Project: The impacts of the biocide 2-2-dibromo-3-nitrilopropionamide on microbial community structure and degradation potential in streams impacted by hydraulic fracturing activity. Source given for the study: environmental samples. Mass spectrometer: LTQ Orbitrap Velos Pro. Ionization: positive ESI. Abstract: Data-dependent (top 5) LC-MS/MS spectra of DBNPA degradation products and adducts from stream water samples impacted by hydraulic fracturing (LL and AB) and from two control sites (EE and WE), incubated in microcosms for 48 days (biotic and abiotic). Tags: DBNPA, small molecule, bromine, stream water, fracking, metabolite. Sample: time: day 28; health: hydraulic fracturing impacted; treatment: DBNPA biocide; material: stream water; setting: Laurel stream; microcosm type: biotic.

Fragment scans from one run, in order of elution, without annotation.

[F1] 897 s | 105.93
strong (>30%): 87.945 73.945
medium (5-30%): 99.899 87.934 78.102 72.055 56.987 54.083

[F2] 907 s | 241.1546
strong (>30%): 223.144
medium (5-30%): 238.930 224.128 220.919 205.133 171.149 143.118 120.024 114.091
weak (<5%): 197.165

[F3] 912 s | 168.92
strong (>30%): 136.063 125.974
medium (5-30%): 152.058 151.075 150.915 141.066 139.953 135.055 127.039 120.024

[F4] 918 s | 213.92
strong (>30%): 213.923 195.912
medium (5-30%): 211.922 202.917 196.133 195.922 169.930 158.027 120.024
weak (<5%): 183.922

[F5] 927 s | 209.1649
strong (>30%): 139.087 127.087 100.112
medium (5-30%): 209.165 192.138 190.933 110.060 96.081 83.085
weak (<5%): 82.065

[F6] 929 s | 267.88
strong (>30%): 120.024
medium (5-30%): 253.937 250.968 240.997 235.928 225.944 223.953 222.034 221.973 188.942

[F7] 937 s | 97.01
strong (>30%): 78.997
medium (5-30%): 97.008
weak (<5%): 60.986

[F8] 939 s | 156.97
strong (>30%): 138.964 120.024
medium (5-30%): 113.964 94.966
weak (<5%): 139.112 138.034 112.976

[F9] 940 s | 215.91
strong (>30%): 120.024
medium (5-30%): 215.912 197.972 197.901 183.957
weak (<5%): 203.925 201.967 138.034 126.972 117.971

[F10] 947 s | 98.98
strong (>30%): 80.993
medium (5-30%): 81.045 71.049
weak (<5%): 96.059 81.070 78.997 72.044

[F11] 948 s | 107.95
strong (>30%): 89.940
medium (5-30%): 78.997
weak (<5%): 107.951 97.007 91.054 79.054

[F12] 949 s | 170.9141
strong (>30%): 170.914 120.024
medium (5-30%): 152.980 152.903
weak (<5%): 161.998 153.024 152.863 138.034

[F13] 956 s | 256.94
strong (>30%): 239.985 229.053 229.016 211.042 211.006
medium (5-30%): 120.024
weak (<5%): 246.937 239.037 230.942 198.995

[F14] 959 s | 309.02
strong (>30%): 309.019 291.956 291.008
medium (5-30%): 120.024
weak (<5%): 280.898 272.998 220.917

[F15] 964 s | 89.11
strong (>30%): 70.065
medium (5-30%): 71.049
weak (<5%): 76.049 66.067 63.902

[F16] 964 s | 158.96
strong (>30%): 158.963 140.953
medium (5-30%): 148.019 130.008 120.024 116.976 114.972 106.992 96.961
weak (<5%): 142.086

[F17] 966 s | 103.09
strong (>30%): 85.076 75.055

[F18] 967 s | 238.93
strong (>30%): 238.930 221.945 221.925 220.919 215.912 197.901 120.024
medium (5-30%): 221.104 138.034
weak (<5%): 210.933

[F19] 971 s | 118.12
strong (>30%): 100.112
medium (5-30%): 101.115
weak (<5%): 99.100 98.097 59.069 58.065

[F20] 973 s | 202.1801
strong (>30%): 146.118
medium (5-30%): 184.960 184.170 123.117 120.024 84.081 62.060
weak (<5%): 183.976 128.107 88.076

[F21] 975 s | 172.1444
strong (>30%): 154.134 114.091
medium (5-30%): 155.118 154.123 129.102 120.024 113.107 86.060 85.076
weak (<5%): 155.082

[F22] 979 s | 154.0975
strong (>30%): 137.071
medium (5-30%): 126.103 120.024 111.092 84.081
weak (<5%): 137.042 127.087 109.076

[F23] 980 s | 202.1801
strong (>30%): 120.024
medium (5-30%): 184.898 146.118
weak (<5%): 195.868 167.977 155.966 138.034 103.095 64.918 59.965

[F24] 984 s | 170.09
strong (>30%): 153.066 120.024
medium (5-30%): 152.082 152.071 151.920 128.118 127.087 127.051 58.065
weak (<5%): 86.060

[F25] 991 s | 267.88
strong (>30%): 250.881 136.062 120.024
medium (5-30%): 251.968 251.025 250.968 250.872 239.926 222.045 188.943

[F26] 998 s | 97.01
strong (>30%): 78.997
medium (5-30%): 97.008
weak (<5%): 60.987 58.064

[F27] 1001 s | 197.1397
strong (>30%): 185.901 181.918 178.951 171.922 153.911 120.024
medium (5-30%): 169.907 158.964 140.953 58.064

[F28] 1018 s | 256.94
strong (>30%): 229.053 211.042
medium (5-30%): 246.937 239.985 230.943 229.016 211.006 120.024
weak (<5%): 239.037 238.980

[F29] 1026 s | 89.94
strong (>30%): 80.026 72.081 72.044 61.932 58.065

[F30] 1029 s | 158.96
strong (>30%): 158.964 140.953
medium (5-30%): 120.024 106.992 96.961
weak (<5%): 124.967 116.976 114.972

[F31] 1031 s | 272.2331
strong (>30%): 255.171 254.988 120.024
medium (5-30%): 255.207 253.886 252.972 229.053 226.928 201.973 193.929

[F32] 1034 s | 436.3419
strong (>30%): 417.814 391.284 337.972 120.024
medium (5-30%): 418.772 390.826 375.837 324.913 323.919 322.916

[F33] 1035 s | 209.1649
strong (>30%): 139.087 127.087 100.112
medium (5-30%): 192.138 120.024 110.060 83.086
weak (<5%): 122.060 96.081 82.065

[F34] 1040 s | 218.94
strong (>30%): 218.943 203.143 200.932 200.920 120.024
medium (5-30%): 217.065 174.022 111.005 83.993 58.065

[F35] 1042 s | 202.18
strong (>30%): 120.024 108.044
medium (5-30%): 185.080 184.076 146.118 109.048
weak (<5%): 197.925 192.922 58.065

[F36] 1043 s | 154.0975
strong (>30%): 137.071
medium (5-30%): 127.087 126.103 111.092 84.081
weak (<5%): 120.024

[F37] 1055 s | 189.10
strong (>30%): 145.042
medium (5-30%): 145.006 120.024
weak (<5%): 147.035 142.987 136.006 109.871 80.880 63.048 58.064

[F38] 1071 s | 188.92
strong (>30%): 145.042
medium (5-30%): 159.975 145.006 120.024 58.065
weak (<5%): 182.820 161.134 145.908 107.932 62.022

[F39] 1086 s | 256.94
strong (>30%): 229.053 211.042
medium (5-30%): 239.985 229.016 120.024
weak (<5%): 246.937 230.942 229.964 212.932 211.006

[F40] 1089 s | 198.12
strong (>30%): 169.930
medium (5-30%): 195.946 193.930 185.901 181.917 181.097 171.922 170.914 153.911 120.024

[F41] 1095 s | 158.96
strong (>30%): 158.964 140.953
medium (5-30%): 142.044 140.107 120.024 114.972 114.092 96.961
weak (<5%): 128.951 124.967

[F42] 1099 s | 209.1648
strong (>30%): 139.087 127.087 100.112
medium (5-30%): 192.139 120.024 110.060
weak (<5%): 190.933 84.081 83.086 58.065

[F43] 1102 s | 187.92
strong (>30%): 187.917 169.906 159.975 144.011 120.024
medium (5-30%): 177.986 144.045 125.844 72.079 58.065

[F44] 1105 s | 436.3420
strong (>30%): 391.284 120.024
medium (5-30%): 418.771 417.813 417.791 390.827 375.837 337.972 324.914 322.916

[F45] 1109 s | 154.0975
strong (>30%): 137.071
medium (5-30%): 127.087 126.103 111.092 84.081

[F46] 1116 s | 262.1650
strong (>30%): 120.024
medium (5-30%): 249.946 247.894 238.930 235.956 220.918 218.927 217.948 179.809 120.976

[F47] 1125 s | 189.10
strong (>30%): 145.042 129.102
medium (5-30%): 145.006 120.024
weak (<5%): 178.922 166.920 162.019 148.909 143.995 58.065

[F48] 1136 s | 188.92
strong (>30%): 145.042 129.102
medium (5-30%): 159.975 145.006 120.024
weak (<5%): 177.986 143.994 142.987 138.034 127.963

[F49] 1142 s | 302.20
strong (>30%): 123.117 120.024
medium (5-30%): 287.915 284.917 275.045 274.932 241.144 202.108 184.170 128.107

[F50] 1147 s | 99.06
strong (>30%): 92.127 83.993 81.045 80.993 72.044 67.003 65.077

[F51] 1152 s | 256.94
strong (>30%): 229.053 211.042
medium (5-30%): 239.985 229.016 211.006 120.024
weak (<5%): 246.938 239.037 238.889 230.943

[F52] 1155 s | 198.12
strong (>30%): 169.930
medium (5-30%): 195.946 193.930 185.901 181.917 180.935 171.922 170.914 153.911 120.024

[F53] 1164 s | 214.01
strong (>30%): 186.958 186.011 168.948 120.024
medium (5-30%): 204.021 196.132 196.067 195.912 158.964 158.027

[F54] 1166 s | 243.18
strong (>30%): 196.954 193.139
medium (5-30%): 227.936 215.152 214.964 197.961 181.930 173.123 120.024
weak (<5%): 225.978

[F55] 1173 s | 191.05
strong (>30%): 145.990 144.982 129.959 116.987
medium (5-30%): 175.964 175.920 175.049 146.998 120.024 119.003

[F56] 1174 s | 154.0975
strong (>30%): 137.071
medium (5-30%): 127.087 126.103 111.092 84.081

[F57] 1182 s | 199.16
strong (>30%): 169.930 120.024
medium (5-30%): 182.060 180.899 171.092 170.914 158.963 154.919 140.952
weak (<5%): 182.897

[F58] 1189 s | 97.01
strong (>30%): 78.997
medium (5-30%): 97.008
weak (<5%): 90.919 59.014 56.966 51.000

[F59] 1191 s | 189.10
strong (>30%): 145.042 145.006
medium (5-30%): 148.909 129.102 120.024
weak (<5%): 143.995 118.142 108.905 93.056 86.100

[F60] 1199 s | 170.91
strong (>30%): 152.903 120.024
medium (5-30%): 136.995 120.935 109.978 72.050 71.065 69.089 54.074 51.903

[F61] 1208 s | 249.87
strong (>30%): 249.873 231.862 120.024
medium (5-30%): 232.870 231.948 231.829 231.003 221.893 199.787 145.035

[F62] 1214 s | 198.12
strong (>30%): 169.930
medium (5-30%): 195.946 193.930 185.901 181.918 180.935 171.922 170.914 153.911 120.024

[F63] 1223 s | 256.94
strong (>30%): 229.053 211.042
medium (5-30%): 239.985 229.016 211.006 120.024
weak (<5%): 246.939 239.038 238.979 229.964

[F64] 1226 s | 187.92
strong (>30%): 187.917 169.906 159.975 144.011 120.024
medium (5-30%): 177.985
weak (<5%): 169.202 110.987 108.979 79.920

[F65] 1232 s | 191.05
strong (>30%): 145.990 144.982 129.959
medium (5-30%): 175.964 175.920 162.992 146.998 120.024 119.003 116.987

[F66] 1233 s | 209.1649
strong (>30%): 139.087 127.087 100.112
medium (5-30%): 192.138 120.024 110.060 96.081
weak (<5%): 209.165 83.085 82.065

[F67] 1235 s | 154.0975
strong (>30%): 137.071
medium (5-30%): 127.087 126.103 111.092 84.081

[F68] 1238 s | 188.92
strong (>30%): 145.042 120.024
medium (5-30%): 159.975 145.006 127.964 108.068
weak (<5%): 143.995 136.006 122.872 115.138

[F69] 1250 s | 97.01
strong (>30%): 78.997
medium (5-30%): 97.008 81.045 75.899 69.013 65.007 55.067 51.979 50.920

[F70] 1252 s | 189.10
strong (>30%): 145.042
medium (5-30%): 145.006 120.024
weak (<5%): 186.841 164.830 160.911 143.995 142.987 98.872 91.899

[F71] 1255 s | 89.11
strong (>30%): 72.081 72.044
medium (5-30%): 61.957
weak (<5%): 62.050

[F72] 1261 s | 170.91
strong (>30%): 152.903 120.024
medium (5-30%): 136.006 129.898 125.950 123.936 116.090 98.988

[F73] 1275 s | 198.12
strong (>30%): 169.930
medium (5-30%): 195.946 193.930 185.901 181.918 180.935 171.922 170.914 153.911 120.024

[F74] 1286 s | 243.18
strong (>30%): 197.961 196.954 193.138 181.930
medium (5-30%): 227.935 225.977 215.152 214.964 123.117 120.024

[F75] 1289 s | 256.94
strong (>30%): 229.053 211.042
medium (5-30%): 239.985 238.918 229.016 211.006 210.933 120.024
weak (<5%): 239.038 211.953

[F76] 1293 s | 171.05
strong (>30%): 152.904 120.024
medium (5-30%): 145.822 124.913 89.107 87.075 82.109 77.050 76.105 57.917

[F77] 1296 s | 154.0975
strong (>30%): 137.071
medium (5-30%): 127.087 126.103 111.092 84.081

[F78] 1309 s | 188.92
strong (>30%): 145.042
medium (5-30%): 145.006 120.024
weak (<5%): 177.986 162.036 159.975 143.995 142.986 127.963 92.873

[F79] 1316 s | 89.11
strong (>30%): 72.081 72.044
medium (5-30%): 68.047 56.943

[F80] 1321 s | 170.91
strong (>30%): 152.904 120.024
medium (5-30%): 153.091 143.044 85.045 71.973 70.038 61.953

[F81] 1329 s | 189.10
strong (>30%): 145.042
medium (5-30%): 145.006 127.963 120.024
weak (<5%): 171.117 166.920 148.909 136.005 102.905 97.906

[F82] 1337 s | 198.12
strong (>30%): 169.930
medium (5-30%): 195.946 193.930 187.941 185.901 180.935 177.935 171.922 170.914 120.024

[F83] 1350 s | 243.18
strong (>30%): 196.954
medium (5-30%): 227.936 226.144 225.977 214.964 198.969 197.961 193.139 181.930 123.117

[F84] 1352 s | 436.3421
strong (>30%): 391.284
medium (5-30%): 375.837 337.972 324.914 120.024
weak (<5%): 417.789 340.037 271.178 159.043 135.179

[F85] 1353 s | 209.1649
strong (>30%): 139.087 127.087 100.112
medium (5-30%): 192.138 120.024 110.060 96.081 84.081 83.085
weak (<5%): 209.165

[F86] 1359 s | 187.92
strong (>30%): 187.917 169.906 120.024
medium (5-30%): 177.986 173.831 159.975 144.011 131.046 117.837 104.124

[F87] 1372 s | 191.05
strong (>30%): 145.990 144.982 129.959 116.987
medium (5-30%): 175.964 175.049 162.992 146.998 120.024 119.003

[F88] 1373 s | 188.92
strong (>30%): 145.042
medium (5-30%): 145.006 120.024
weak (<5%): 186.121 183.975 172.102 155.063 143.995 129.103 50.041

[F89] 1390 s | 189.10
strong (>30%): 145.042
medium (5-30%): 145.006 143.994 120.024
weak (<5%): 157.943 157.116 154.063 127.964 114.032 81.027

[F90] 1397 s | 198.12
strong (>30%): 169.930
medium (5-30%): 195.946 193.930 185.901 181.917 180.149 171.922 170.914 153.911 120.024

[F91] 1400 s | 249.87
strong (>30%): 249.873 231.862 120.024
medium (5-30%): 241.181 232.870 231.823 200.146
weak (<5%): 233.763 230.048 60.079

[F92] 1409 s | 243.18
strong (>30%): 197.961 196.954 193.139
medium (5-30%): 227.936 226.144 214.964 198.969 181.930 123.117 120.024

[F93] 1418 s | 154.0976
strong (>30%): 137.071
medium (5-30%): 127.087 126.103 120.024 111.092 84.081

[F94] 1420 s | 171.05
strong (>30%): 152.903 120.024
medium (5-30%): 153.091 136.005 117.996 74.986

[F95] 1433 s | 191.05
strong (>30%): 145.990 144.982 129.959 116.987
medium (5-30%): 175.964 175.049 162.956 146.998 120.024 119.003

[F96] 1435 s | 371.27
strong (>30%): 354.239
medium (5-30%): 355.070 353.255 337.212 336.228 244.202
weak (<5%): 352.909 227.175

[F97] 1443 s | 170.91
strong (>30%): 152.904 120.024
medium (5-30%): 153.091 145.845 67.897 56.919

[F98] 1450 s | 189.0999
strong (>30%): 145.042
medium (5-30%): 145.006 120.024
weak (<5%): 162.019 161.037 157.808 143.995 142.987 133.831 127.963

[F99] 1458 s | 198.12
strong (>30%): 169.930
medium (5-30%): 195.946 193.930 187.941 181.917 177.935 171.922 170.914 153.911 120.024

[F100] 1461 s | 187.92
strong (>30%): 187.917 169.906 144.011 120.024
medium (5-30%): 177.986 159.975 88.993 59.037
weak (<5%): 148.081 69.885

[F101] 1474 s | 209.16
strong (>30%): 139.087 127.087 100.112
medium (5-30%): 192.138 120.024 110.060
weak (<5%): 98.097 96.081 84.081 83.085

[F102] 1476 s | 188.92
strong (>30%): 145.042
medium (5-30%): 159.975 145.006 120.024
weak (<5%): 143.995 142.987

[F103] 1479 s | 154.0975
strong (>30%): 137.071
medium (5-30%): 137.043 127.087 126.103 120.024 111.092 84.081

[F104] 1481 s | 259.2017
strong (>30%): 227.176 209.165
medium (5-30%): 210.149 100.112
weak (<5%): 242.175 120.024 117.139

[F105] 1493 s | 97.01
strong (>30%): 78.997
medium (5-30%): 97.008 62.905 52.033

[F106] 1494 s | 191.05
strong (>30%): 145.990 144.982 129.959 120.024 116.987
medium (5-30%): 175.049 162.993 162.956 146.997 119.003

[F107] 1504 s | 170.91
strong (>30%): 152.904 120.024
medium (5-30%): 167.800 166.010 144.821 133.892 100.874 98.868 88.933 81.098

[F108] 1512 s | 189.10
strong (>30%): 145.042
medium (5-30%): 145.006 127.963 120.024
weak (<5%): 161.133 161.038 148.909 143.994 142.986 129.992

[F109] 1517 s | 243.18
strong (>30%): 196.954 193.138 181.930
medium (5-30%): 227.936 226.144 225.977 214.964 198.969 197.961 120.024

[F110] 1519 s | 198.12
strong (>30%): 169.930
medium (5-30%): 195.946 193.930 185.901 181.917 171.922 170.914 153.911 153.102 120.024

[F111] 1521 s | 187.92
strong (>30%): 187.917 169.906 144.011
medium (5-30%): 177.986 159.975 120.024 119.975
weak (<5%): 166.986 77.982 70.968

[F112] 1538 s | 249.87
strong (>30%): 249.873 231.862 120.024
medium (5-30%): 243.946 232.870 176.061 169.843 85.036 79.895 72.922

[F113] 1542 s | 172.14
strong (>30%): 155.118 154.134 120.024 114.091 113.107
medium (5-30%): 154.085 154.060 141.901 129.102 64.049

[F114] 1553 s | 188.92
strong (>30%): 145.042
medium (5-30%): 145.006 120.024
weak (<5%): 158.957 149.081 143.995 143.872 127.963

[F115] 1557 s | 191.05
strong (>30%): 145.990 144.982 129.959 116.987
medium (5-30%): 175.964 175.049 162.993 146.998 120.024 119.003

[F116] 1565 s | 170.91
strong (>30%): 120.024
medium (5-30%): 165.815 152.903 152.835 124.985 93.887 86.026 84.952 78.081 67.924

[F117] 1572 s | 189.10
strong (>30%): 145.042
medium (5-30%): 145.006 142.987 120.024
weak (<5%): 174.901 167.128 161.094 143.995 107.973

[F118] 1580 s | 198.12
strong (>30%): 169.930
medium (5-30%): 195.946 193.930 185.901 181.917 171.922 170.914 153.911 153.102 120.024
